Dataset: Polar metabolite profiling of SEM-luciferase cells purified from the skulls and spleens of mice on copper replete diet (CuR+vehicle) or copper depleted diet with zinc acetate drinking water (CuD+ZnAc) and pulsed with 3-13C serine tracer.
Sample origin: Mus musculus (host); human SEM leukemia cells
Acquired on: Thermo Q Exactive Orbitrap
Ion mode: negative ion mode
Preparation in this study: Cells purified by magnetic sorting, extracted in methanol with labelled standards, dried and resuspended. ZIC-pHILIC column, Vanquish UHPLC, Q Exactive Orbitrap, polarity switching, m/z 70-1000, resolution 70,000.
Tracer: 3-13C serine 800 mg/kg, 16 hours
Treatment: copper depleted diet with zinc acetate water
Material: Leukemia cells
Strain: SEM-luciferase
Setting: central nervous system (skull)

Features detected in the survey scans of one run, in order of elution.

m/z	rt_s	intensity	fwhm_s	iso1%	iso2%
515.091	767	2.7e5	13	-	-
289.011	767	1.7e5	13	-	-
235.047	767	1.6e5	30	-	-
200.998	767	1.4e5	23	-	-
524.992	767	1.4e5	14	-	-
230.963	768	2.8e5	28	-	-
125.900	768	2.4e5	21	-	-
490.876	768	1.9e5	34	-	-
327.859	768	1.3e5	23	-	-
111.009	769	3.4e6	14	-	-
579.030	769	2.3e6	13	17	7
237.008	769	1.2e5	8	-	-
139.023	769	1.1e5	74	-	-
117.020	770	1.7e6	145	-	-
313.005	770	4.6e5	70	-	-
185.010	770	2.0e5	40	-	-
601.010	770	1.6e5	12	-	-
312.009	770	1.6e5	60	-	-
347.005	770	1.3e5	12	-	-
380.987	770	1.2e5	30	-	-
120.973	770	1.2e5	33	-	-
207.024	770	1.2e5	21	-	-
231.052	771	2.6e5	26	-	-
191.029	771	1.7e5	26	-	-
176.936	771	1.6e5	42	-	-
297.245	771	1.3e5	65	-	-
180.060	771	1.3e5	119	-	-
183.030	771	1.2e5	40	-	-
99.020	771	1.1e5	56	-	-
159.030	773	4.8e5	67	-	-
166.999	774	1.3e5	23	-	-
311.881	774	1.2e5	46	-	-
208.977	774	1.2e5	9	-	-
349.043	775	5.5e5	23	-	-
231.015	775	3.0e5	23	-	-
125.901	775	2.6e5	11	-	-
143.976	775	2.3e5	18	-	-
245.031	776	2.2e6	16	10	-
155.000	776	1.3e6	113	-	-
112.988	776	7.6e5	40	-	-
187.967	776	6.0e5	14	-	-
285.026	776	2.5e5	18	-	-
305.063	776	2.2e5	20	-	-
175.017	776	2.1e5	46	-	-
396.972	776	2.0e5	44	-	-
171.030	776	1.5e5	104	-	-
94.982	776	1.4e5	9	-	-
118.952	776	1.2e5	43	-	-
151.041	776	1.1e5	42	-	-
303.037	777	5.6e5	20	-	-
100.004	777	2.0e5	174	-	-
118.009	777	1.5e5	39	-	-
216.910	777	1.3e5	34	-	-
82.961	777	1.2e5	36	-	-
405.069	777	1.1e5	44	-	-
134.048	778	3.2e6	47	-	-
123.999	778	3.0e6	132	-	-
197.997	778	2.6e5	30	-	-
313.999	778	1.7e5	12	-	-
111.009	780	3.2e6	23	-	-
533.080	780	2.0e5	18	-	-
166.023	780	1.4e5	56	-	-
241.036	780	1.2e5	43	-	-
157.015	781	7.1e5	122	-	-
127.004	782	3.4e6	56	-	-
219.015	782	2.8e5	19	-	-
238.978	782	1.4e5	114	-	-
144.067	782	1.1e5	27	-	-
142.999	783	1.5e6	28	-	-
124.988	783	5.5e5	15	-	-
210.987	783	1.3e5	16	-	-
281.016	783	1.2e5	41	-	-
591.086	783	1.1e5	18	-	-
301.021	784	2.0e5	20	-	-
269.132	784	1.2e5	48	-	-
159.114	784	1.2e5	14	-	-
189.077	784	1.1e5	40	-	-
453.068	785	2.9e6	13	17	3
226.030	785	2.2e6	13	16	-
265.021	785	2.8e5	46	-	-
390.983	785	1.5e5	49	-	-
140.983	785	1.4e5	32	-	-
361.043	787	3.5e5	18	-	-
215.998	788	2.5e5	18	-	-
475.050	788	2.1e5	14	-	-
154.004	788	1.6e5	18	-	-
202.036	788	1.4e5	86	-	-
223.025	788	1.2e5	25	-	-
391.034	789	3.2e5	40	-	-
208.986	789	1.1e5	32	-	-
96.970	790	2.7e6	11	-	-
175.019	790	1.8e5	23	-	-
228.994	790	1.2e5	18	-	-
162.894	790	1.1e5	46	-	-
247.047	791	1.1e5	76	-	-
299.881	792	1.3e5	42	-	-
241.218	792	1.2e5	62	-	-
226.000	794	1.1e5	19	-	-
96.970	795	2.7e6	26	-	-
145.015	795	2.5e6	84	6	-
